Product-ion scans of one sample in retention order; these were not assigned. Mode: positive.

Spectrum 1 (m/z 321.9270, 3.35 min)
    152.9905 76
    157.8748 115
    172.8596 96
    173.8679 100
    190.8719 116
    197.9007 64
    200.8566 197
    201.8636 368
    202.8627 75
    213.8902 652
    215.8936 138
    217.0903 101
    218.8700 86
    222.8603 67
    239.0772 109
    240.8811 65
    241.0564 105
    241.8747 125
    241.8870 172
    242.8673 95
    242.8845 106
    243.8838 112
    265.0987 71
    266.9980 77
    267.0112 128
    279.0988 104
    280.1026 168
    281.0543 132
    282.1336 75
    283.0455 93
    283.9069 94
    284.1078 125
    284.2897 108
    284.3021 100
    285.1010 1000
    303.1201 89

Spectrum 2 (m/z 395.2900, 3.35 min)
    98.0579 257
    139.0047 401
    156.9936 268
    159.1325 251
    174.1273 310
    197.0645 297
    197.1359 391
    211.1524 248
    229.1988 248
    249.0881 342
    254.8701 271
    259.2372 434
    262.0668 267
    269.1841 936
    270.1814 265
    270.1987 655
    287.7968 381
    293.2206 323
    295.2065 398
    309.1724 828
    310.1608 254
    311.1797 421
    312.8022 1000
    312.8701 298
    313.1032 316
    313.1695 306
    317.1015 551
    343.2487 388
    354.2265 261
    354.8646 280
    355.1231 585
    356.1446 257
    363.2897 248
    368.0904 251
    373.2300 460
    377.3208 405

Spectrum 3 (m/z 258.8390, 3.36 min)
    132.9397 412
    133.0026 1000
    133.0996 185
    134.9895 336
    136.9722 285
    137.9660 330
    146.0692 235
    148.9327 174
    159.0177 287
    162.1294 196
    173.9524 176
    176.9294 619
    177.0300 570
    178.9437 225
    178.9642 512
    179.9850 203
    180.0424 214
    180.9187 251
    186.0368 487
    188.9347 190
    189.8652 207
    195.8854 172
    198.8731 251
    216.9950 189
    217.9389 293
    217.9564 645
    218.9686 189
    219.0541 875
    219.1143 243
    219.9913 470
    221.1609 217
    224.1295 209
    230.0921 576
    235.0830 264
    257.2714 182

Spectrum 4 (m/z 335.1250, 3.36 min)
    83.9672 189
    152.9852 185
    172.8597 428
    173.8592 168
    191.9838 204
    198.8811 187
    207.9435 420
    209.9619 166
    213.1627 600
    226.8736 167
    229.9144 173
    235.9384 695
    236.9491 369
    251.0213 188
    253.0192 187
    253.0618 166
    253.0928 751
    253.8482 478
    253.9720 180
    254.8689 224
    255.0655 269
    255.8823 238
    256.8618 415
    274.0740 231
    274.8657 364
    275.9583 256
    276.9651 1000
    277.9682 609
    291.0836 168
    291.1037 200
    293.2803 170
    294.1248 208
    294.9746 345
    295.8560 212
    295.9774 179
    297.0986 224

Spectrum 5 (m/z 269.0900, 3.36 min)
    107.9736 182
    141.9600 159
    152.8732 133
    157.8796 135
    165.9694 181
    168.8444 120
    171.9058 108
    172.9289 110
    172.9718 130
    180.8690 108
    183.0172 119
    184.8649 402
    185.0257 120
    186.9906 122
    187.9912 161
    190.1019 130
    193.0952 133
    201.8611 117
    211.0084 166
    212.8791 168
    212.8921 145
    213.1243 159
    213.8879 172
    222.9927 122
    224.0570 123
    225.8680 148
    227.0195 159
    228.0659 122
    228.2314 1000
    229.0605 113
    231.1463 337
    253.1694 118
    254.0674 123

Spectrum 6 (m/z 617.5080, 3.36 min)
    86.0950 400
    172.0383 440
    181.1577 345
    194.0780 445
    222.1390 555
    251.0042 325
    253.0807 350
    279.1379 455
    290.8176 345
    319.9941 430
    336.1804 345
    346.7957 595
    360.0443 340
    365.1726 320
    382.0620 555
    395.7632 490
    404.7779 320
    411.3333 335
    437.2750 1000
    439.2505 360
    448.3165 525
    451.1906 365
    460.2722 425
    473.3333 440
    473.3971 475
    475.3752 455
    475.4446 515
    480.7184 370
    498.0717 420
    514.3050 319
    517.2908 460
    541.0161 540
    558.6088 405
    561.4745 395
    562.1373 350
    599.4853 363

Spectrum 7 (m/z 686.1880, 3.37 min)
    183.1120 182
    205.9644 149
    207.0313 565
    225.0767 175
    257.1237 124
    267.0051 198
    281.0506 520
    282.0528 272
    282.2796 176
    341.0199 135
    342.0304 176
    355.0700 1000
    356.0549 124
    356.0699 294
    357.0702 211
    371.1054 129
    371.7820 127
    372.4149 162
    429.0914 312
    463.4279 125
    470.3127 222
    478.0545 205
    487.4266 158
    496.5602 145
    509.4533 147
    509.6612 167
    511.9185 200
    513.8419 122
    517.2031 169
    525.8738 129
    539.9120 162
    548.1476 129
    557.3416 158
    602.1294 193
    645.4573 307
    648.3427 127

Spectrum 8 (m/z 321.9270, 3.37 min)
    113.9659 183
    157.8767 306
    172.8600 239
    173.8715 151
    197.8913 326
    199.8649 166
    200.8578 520
    201.8645 548
    202.8641 109
    208.9843 108
    211.8941 173
    213.8874 706
    215.8941 195
    221.8572 170
    237.1327 175
    238.8386 139
    239.0702 139
    239.8949 128
    241.0513 221
    241.8835 590
    242.8261 136
    242.8848 175
    243.0356 114
    243.8894 532
    245.0740 113
    247.0477 151
    266.9991 365
    280.0934 304
    281.0489 391
    281.1183 170
    282.0469 109
    282.2769 165
    284.0987 404
    284.2906 237
    285.1020 1000
    304.1024 127

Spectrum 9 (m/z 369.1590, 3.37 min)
    55.8940 230
    97.0923 382
    114.8544 270
    152.0579 334
    163.0309 227
    184.9598 234
    210.7954 241
    219.9983 254
    239.9048 655
    242.0356 214
    242.7939 288
    244.7958 570
    245.7904 207
    266.9979 1000
    268.0108 200
    298.0501 206
    326.2259 246
    329.8104 246
    331.1733 368
    355.0591 924
    355.0762 916

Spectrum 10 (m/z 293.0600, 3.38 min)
    111.9746 206
    123.0791 133
    141.9637 131
    142.0035 149
    155.8565 155
    161.9246 323
    168.9905 126
    172.8618 323
    173.8639 147
    179.8744 147
    182.8814 142
    183.0316 130
    187.1481 144
    197.1227 156
    201.0445 125
    205.0970 208
    210.9100 448
    213.8844 1000
    213.9170 132
    214.8934 168
    225.1737 124
    228.9127 142
    228.9493 192
    235.8800 304
    250.0961 126
    251.0729 316
    252.0536 184
    252.9729 224
    253.0809 123
    256.2632 314
    270.8337 254
    283.2064 197

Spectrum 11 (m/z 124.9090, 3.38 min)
    79.0368 434
    97.0275 447
    105.9493 224
    113.9627 1000

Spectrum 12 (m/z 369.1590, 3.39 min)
    190.8709 113
    199.8711 148
    217.8559 239
    218.8697 98
    239.9061 1000
    241.8897 155
    242.8009 107
    244.7897 850
    246.7930 111
    247.8645 172
    251.8727 186
    254.0125 138
    256.8823 110
    266.9988 280
    279.0556 122
    282.0892 114
    284.1476 136
    286.8722 96
    287.0154 106
    288.7829 262
    288.9345 171
    290.7803 168
    303.9892 97
    309.9426 126
    312.1196 290
    316.0835 106
    327.9598 102
    328.0894 139
    329.8138 303
    331.0907 205
    331.1654 104
    331.2205 169
    332.1493 246
    347.8928 104
    355.0703 875
    356.0614 145

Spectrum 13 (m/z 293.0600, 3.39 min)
    91.0492 153
    109.9654 219
    113.9695 149
    145.8782 133
    151.9876 149
    159.1165 153
    161.9199 211
    162.0079 168
    167.8832 139
    167.9577 215
    171.8748 151
    172.8635 233
    186.9030 173
    210.9065 243
    210.9573 226
    212.1644 231
    212.8857 189
    213.8806 1000
    215.8641 207
    217.8634 262
    232.0629 147
    233.1013 221
    237.1153 194
    251.0639 128
    251.2360 274
    253.0726 216
    254.2476 178
    255.8338 127
    256.2614 274
    256.8326 133
    275.1479 250
    277.0853 147
    277.1277 247

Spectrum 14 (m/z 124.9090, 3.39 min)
    80.0504 407
    87.0139 932
    122.0174 1000

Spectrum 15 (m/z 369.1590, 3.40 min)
    73.0459 185
    166.9089 150
    168.9782 157
    204.0276 148
    209.8751 137
    216.8761 215
    229.9212 135
    232.9048 150
    239.9019 706
    239.9133 301
    242.0152 146
    242.7935 443
    244.7913 847
    245.7999 306
    248.9728 163
    254.8593 146
    262.8195 164
    266.9847 421
    267.0078 192
    267.9995 286
    268.9748 128
    285.0132 209
    288.0270 145
    289.0951 126
    289.7801 237
    295.1283 130
    306.2084 137
    326.9685 133
    327.0785 418
    327.1664 202
    328.0941 189
    329.1504 258
    329.8098 254
    331.1283 128
    332.1413 146
    355.0683 1000

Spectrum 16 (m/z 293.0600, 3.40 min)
    111.9548 211
    113.9555 208
    114.9734 399
    133.0031 255
    144.9189 235
    148.1077 235
    161.9176 249
    163.8433 298
    168.9159 466
    172.8612 811
    173.8715 1000
    187.0102 389
    189.9236 262
    194.1151 282
    196.9097 429
    205.0644 215
    209.0136 248
    211.0059 208
    213.8889 999
    214.0183 218
    215.8689 221
    218.8679 251
    219.9523 211
    231.8935 332
    233.9018 312
    235.0635 255
    237.2143 191
    244.3013 235
    248.0477 332
    248.8497 204
    251.2283 248
    252.0714 559
    252.1792 258
    253.1877 244
    254.0614 478
    269.0637 288

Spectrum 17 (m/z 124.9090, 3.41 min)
    98.0712 691
    106.0313 1000
    107.0587 871
    122.0212 509

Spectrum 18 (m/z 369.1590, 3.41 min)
    168.0260 151
    170.1271 258
    184.8963 121
    213.8920 123
    227.8376 141
    239.9029 801
    242.7924 183
    244.7938 1000
    245.7921 364
    245.8513 253
    255.8465 183
    257.9850 130
    260.8406 140
    262.8049 158
    266.8785 151
    266.9980 737
    267.8841 189
    284.0132 281
    285.8814 130
    289.8045 137
    290.0091 130
    290.1023 253
    291.2318 160
    313.2011 128
    326.9661 151
    327.0895 159
    328.1464 160
    329.0769 150
    329.1207 132
    329.8029 253
    330.0277 128
    330.1245 158
    332.1456 519
    342.7923 138
    351.1985 140
    355.0714 786

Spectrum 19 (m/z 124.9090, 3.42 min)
    80.0511 1000
    83.0607 843
    110.9733 597

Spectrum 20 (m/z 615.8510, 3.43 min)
    121.8524 619
    144.9090 949
    149.8877 557
    153.8572 995
    309.9656 650
    365.2635 675
    403.1121 902
    456.8286 552
    472.2398 959
    487.5048 572
    512.2498 727
    529.2736 799
    549.6078 1000
    574.0194 552
    580.5120 665

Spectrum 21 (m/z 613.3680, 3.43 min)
    133.0839 626
    134.0907 1000
    141.1497 529
    206.1067 432
    219.1746 439
    249.2664 471
    259.2455 394
    292.0448 490
    333.1370 413
    335.1575 793
    339.3476 503
    361.3714 516
    376.8311 394
    391.0708 478
    395.8586 426
    425.7829 465
    441.1177 876
    447.0148 677
    452.9789 522
    466.9676 497
    470.3405 897
    477.2887 419
    482.1017 574
    484.6922 606
    492.2676 600
    500.1227 419
    516.0545 587
    518.2437 800
    524.1343 568
    556.0715 400
    572.3120 465
    573.1073 426
    575.4106 555
    590.0526 522
    593.6066 536
    596.6246 581

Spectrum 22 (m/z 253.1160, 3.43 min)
    106.0661 106
    109.1026 142
    137.9671 223
    167.0654 214
    173.8694 95
    180.1423 155
    180.9678 195
    181.1401 1000
    183.9365 126
    191.0687 127
    192.9787 248
    193.9820 110
    196.9298 105
    206.1066 123
    210.9276 152
    212.1484 223
    214.0182 106
    225.1190 110
    237.1609 131
    244.0497 198
    248.2585 108

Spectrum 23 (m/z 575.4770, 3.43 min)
    208.0487 447
    222.1158 758
    229.1531 689
    235.8821 404
    263.2333 459
    279.1718 404
    327.3956 404
    335.1656 458
    335.3484 1000
    354.9686 795
    361.8081 410
    378.0023 435
    390.8312 820
    390.8804 410
    395.2628 646
    412.3096 727
    415.1230 410
    415.4967 472
    425.8033 459
    453.7921 665
    462.3025 429
    465.8750 440
    468.1008 416
    471.0682 420
    478.1394 733
    488.3159 850
    520.1020 658
    525.3571 435
    529.3922 416
    530.4185 448
    543.3849 987
    547.3004 472
    547.8040 602
    556.6384 534
    557.2126 559
    561.4017 471

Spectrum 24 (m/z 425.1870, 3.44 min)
    131.9273 279
    143.0823 275
    150.0725 1000
    167.9724 356
    216.8748 348
    224.8650 494
    226.8043 352
    240.0856 300
    258.8636 332
    269.0031 413
    281.1552 263
    282.1218 701
    293.0236 304
    297.8910 283
    298.8192 526
    301.1357 644
    316.7967 336
    317.0018 328
    323.0402 583
    326.8011 287
    334.0103 321
    334.0234 745
    335.0246 417
    343.8395 344
    346.9769 951
    350.1528 263
    361.2429 279
    368.8324 381
    383.9576 284
    385.0209 400
    385.1950 392
    385.2331 575
    385.7229 308
    405.9042 279
    407.0309 486
    425.1823 556

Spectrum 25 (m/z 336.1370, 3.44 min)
    113.9651 186
    156.9769 193
    161.1285 229
    171.1250 184
    172.8647 348
    179.9433 318
    206.9438 180
    215.8908 180
    217.8589 1000
    227.0712 169
    231.0378 223
    234.9254 171
    235.9393 403
    239.0554 225
    250.9898 316
    252.9637 176
    252.9754 169
    252.9984 167
    253.0437 305
    253.0893 791
    253.8445 325
    253.8624 306
    253.9495 432
    255.8330 268
    274.1366 182
    275.9589 273
    276.9640 777
    276.9854 266
    277.9705 388
    278.9762 370
    279.8673 214
    294.1248 281
    295.1344 369
    297.1229 387
    299.1218 268
    303.1866 175

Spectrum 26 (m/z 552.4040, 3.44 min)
    83.8917 333
    124.0814 400
    132.0584 333
    133.0540 884
    138.0304 480
    145.0639 463
    146.0773 505
    165.0976 307
    194.1029 328
    213.0804 467
    238.1281 337
    239.1298 350
    269.1223 392
    277.1478 312
    281.0510 674
    283.1687 362
    285.1980 371
    285.7301 345
    349.1500 404
    369.0865 400
    377.7924 459
    379.8041 459
    381.7938 316
    396.3372 362
    411.7749 421
    412.2242 333
    414.4322 400
    427.0772 307
    432.7255 421
    455.0818 1000
    456.8633 379
    470.1007 392
    494.0804 421
    509.7285 459
    513.2561 286
    534.4026 366

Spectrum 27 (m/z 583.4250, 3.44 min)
    155.9872 254
    167.0849 241
    169.0923 229
    171.0812 269
    227.9469 268
    235.0256 236
    246.0684 427
    249.0465 374
    277.1442 246
    277.1621 423
    280.1754 268
    281.1498 292
    291.1866 416
    293.1615 321
    328.9831 634
    366.0562 268
    376.1240 240
    377.3406 292
    382.1722 261
    391.4315 268
    396.9290 247
    429.9784 328
    439.3783 257
    440.1075 507
    442.1434 324
    451.5376 310
    455.7076 261
    464.8541 236
    482.8770 257
    486.0762 310
    504.1305 486
    521.1479 278
    524.0439 264
    546.0586 264
    546.1169 381
    583.4169 1000

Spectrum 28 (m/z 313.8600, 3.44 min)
    98.1023 230
    131.0002 550
    140.8728 245
    160.0825 242
    169.8792 264
    171.0177 257
    172.8578 1000
    184.8614 628
    186.9010 275
    186.9141 362
    188.0448 260
    189.9014 275
    190.8725 286
    191.9801 245
    206.8839 238
    209.0968 260
    213.8730 293
    215.8694 465
    217.8610 257
    224.9972 349
    225.9850 275
    226.1436 268
    230.8557 581
    230.8708 937
    231.0083 267
    234.8586 978
    235.0489 565
    254.1789 297
    258.8871 285
    269.1861 401
    275.0696 651
    275.8869 532
    276.0178 245
    281.1099 245
    284.1824 282
    295.0845 301

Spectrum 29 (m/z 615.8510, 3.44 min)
    81.0705 497
    95.0834 687
    138.0364 546
    174.1356 454
    227.1616 515
    243.9759 423
    279.0988 699
    290.2634 497
    325.9150 479
    342.0478 601
    346.9761 417
    381.4253 423
    389.9399 687
    396.2049 417
    401.8255 595
    407.3973 423
    413.3561 473
    427.0678 436
    427.7768 638
    475.3381 454
    476.1760 497
    477.1014 423
    489.9108 577
    501.0655 712
    517.1552 466
    520.4523 552
    522.2034 552
    536.2871 650
    537.9078 638
    572.0335 644
    574.0676 425
    576.4228 712
    583.0391 675
    599.1509 485
    599.5076 601
    600.5000 1000

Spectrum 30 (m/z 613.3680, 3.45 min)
    140.1429 688
    165.0558 656
    204.0773 559
    257.2294 448
    266.1678 468
    283.2682 468
    299.9623 545
    326.1059 727
    335.1636 662
    356.0711 499
    357.0604 1000
    371.6842 448
    410.0928 500
    428.0670 591
    437.9388 487
    442.0343 994
    448.6773 604
    452.7275 750
    456.8978 682
    463.2572 714
    472.3582 487
    486.2379 539
    490.6673 904
    491.3236 591
    495.2833 610
    496.8819 520
    501.2512 435
    509.3571 714
    514.8534 747
    530.2999 468
    537.9814 442
    549.3599 604
    556.7863 708
    572.9916 461
    575.1519 448
    610.1882 701

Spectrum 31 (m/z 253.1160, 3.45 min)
    83.0750 304
    119.0859 339
    121.0783 326
    155.0827 313
    156.8708 261
    164.9936 343
    166.8633 352
    167.9459 382
    169.9081 582
    169.9736 382
    174.9354 274
    180.0006 439
    181.1404 1000
    182.0353 282
    192.1717 317
    192.9786 526
    194.9555 326
    196.1255 430
    198.0942 300
    198.1451 265
    211.0038 271
    212.0386 369
    212.1227 508
    212.1368 318
    223.0558 270
    227.1096 300
    236.1688 326
    237.0669 257

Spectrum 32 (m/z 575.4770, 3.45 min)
    129.0576 655
    138.0161 479
    155.0830 486
    170.0703 507
    221.0982 588
    279.1771 690
    293.0412 567
    319.8928 561
    350.0095 601
    360.3252 493
    385.3995 480
    389.7494 655
    402.2020 486
    410.4826 466
    413.9942 621
    416.0740 507
    419.3112 926
    438.1133 601
    440.0978 581
    444.9692 973
    446.1018 797
    448.8371 533
    450.7005 608
    450.8870 966
    451.4471 466
    454.6895 581
    466.8421 1000
    493.0574 485
    505.3496 675
    512.2679 959
    514.8806 500
    533.1859 588
    534.2805 649
    556.2605 561
    559.4164 460
    564.8636 554

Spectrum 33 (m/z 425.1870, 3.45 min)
    127.9922 379
    184.0025 1000
    198.1056 395
    202.9388 431
    206.0574 292
    226.0716 352
    236.1145 300
    262.0713 522
    284.8575 340
    288.1321 296
    293.2957 696
    294.2464 320
    302.8125 320
    307.1388 466
    310.8313 308
    315.1974 399
    324.2337 348
    325.1508 439
    328.0747 375
    334.0099 285
    335.0317 372
    339.0231 273
    340.9698 273
    342.1140 688
    343.6975 358
    343.7144 535
    344.7131 362
    345.2301 289
    345.9571 300
    346.1905 340
    346.7822 344
    352.0335 344
    386.2408 324
    395.2754 767
    407.3221 289
    410.3047 289

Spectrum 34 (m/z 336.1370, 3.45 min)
    123.1194 80
    149.0258 101
    172.8623 201
    172.9948 103
    174.8685 142
    177.8704 75
    197.8892 64
    198.9892 80
    206.9389 74
    207.9454 65
    209.9576 219
    214.0264 97
    217.8634 207
    219.8493 220
    220.9780 90
    222.8961 68
    228.8742 81
    229.2010 81
    235.9411 230
    236.9444 289
    248.9716 176
    252.0801 73
    253.0800 110
    253.0935 100
    253.9497 107
    255.0667 231
    256.8598 122
    257.0694 124
    257.8487 103
    275.2209 105
    276.0906 103
    276.9648 1000
    295.0743 94
    295.9800 67
    296.1119 96
    306.9751 86

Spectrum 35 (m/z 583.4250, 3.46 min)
    101.9602 401
    136.0898 570
    180.0695 318
    189.9605 225
    203.0986 225
    252.1497 280
    267.1869 263
    279.1648 444
    295.1677 325
    296.1624 420
    297.1938 280
    311.2040 266
    318.7892 370
    328.2019 238
    338.8217 259
    366.9780 774
    371.4337 242
    388.7221 325
    394.7527 232
    415.9073 242
    426.4616 390
    429.2327 380
    437.3687 304
    460.8321 435
    461.9548 232
    463.4073 359
    464.4701 297
    472.5474 245
    476.2239 266
    483.1260 280
    490.1727 235
    504.1357 280
    535.3986 349
    537.4321 245
    577.7149 390
    583.4310 1000

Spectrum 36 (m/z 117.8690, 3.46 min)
    60.0800 438
    61.0118 151
    77.0354 1000

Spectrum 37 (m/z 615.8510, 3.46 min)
    89.0609 382
    93.0700 311
    163.1541 270
    175.1446 357
    194.0712 382
    247.2118 1000
    285.1029 270
    326.9948 319
    332.3135 278
    333.1805 319
    343.0508 660
    363.0900 365
    369.6810 270
    376.3119 274
    435.6653 299
    441.4087 353
    442.1332 295
    457.9052 622
    460.8910 282
    463.1937 286
    481.7374 319
    482.2473 373
    493.2956 315
    497.4760 278
    501.2008 353
    503.1752 328
    525.4667 328
    534.1017 278
    537.4460 379
    544.4930 282
    549.6422 460
    551.6140 290
    556.6335 353
    574.3233 295
    576.1021 390
    599.5112 606

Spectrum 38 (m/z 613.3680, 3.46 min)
    71.0855 481
    95.0887 697
    130.9973 1000
    147.9619 467
    255.2005 651
    265.2395 513
    283.1475 823
    299.0494 487
    333.1464 447
    362.9977 428
    371.3459 981
    371.4239 925
    379.1205 625
    386.4081 421
    428.8203 533
    430.7440 559
    434.3030 619
    445.8737 454
    447.5477 520
    464.9237 447
    483.1182 671
    483.1630 428
    484.5329 816
    490.5294 467
    492.6854 487
    503.0457 481
    517.4092 597
    520.2485 454
    537.9084 954
    541.1755 513
    542.9788 533
    560.0850 691
    567.1412 902
    575.4042 527
    596.9501 612
    611.8055 481

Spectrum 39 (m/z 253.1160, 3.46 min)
    129.8785 301
    132.9836 250
    136.9765 313
    142.9094 338
    144.9583 242
    145.0198 340
    156.8683 211
    169.0073 227
    170.9870 484
    172.0767 266
    181.1597 293
    183.9341 934
    189.0943 285
    192.9301 258
    192.9841 638
    194.9549 290
    194.9737 850
    196.8813 281
    197.1193 234
    210.9874 436
    211.0789 352
    212.1455 1000
    212.9704 305
    213.8752 309
    214.8499 270
    235.0248 309

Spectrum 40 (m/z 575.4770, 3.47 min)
    83.0878 473
    133.0826 491
    135.0446 520
    149.1239 445
    178.9011 509
    180.1112 468
    188.0861 428
    206.0650 520
    254.0112 607
    261.1237 815
    291.1172 1000
    308.1514 433
    333.1494 405
    349.7475 410
    354.2182 560
    372.2487 566
    380.8805 590
    389.7846 428
    394.1639 468
    414.2730 913
    426.4771 722
    429.2891 751
    441.7447 439
    445.7417 456
    460.8086 497
    461.7743 520
    470.2177 433
    489.1805 422
    514.3047 543
    521.7634 474
    529.3954 578
    536.4484 491
    558.4153 786
    559.4127 590
    565.1994 555
    567.2901 514

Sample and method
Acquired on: Xevo TQ MS
Run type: blank
Title: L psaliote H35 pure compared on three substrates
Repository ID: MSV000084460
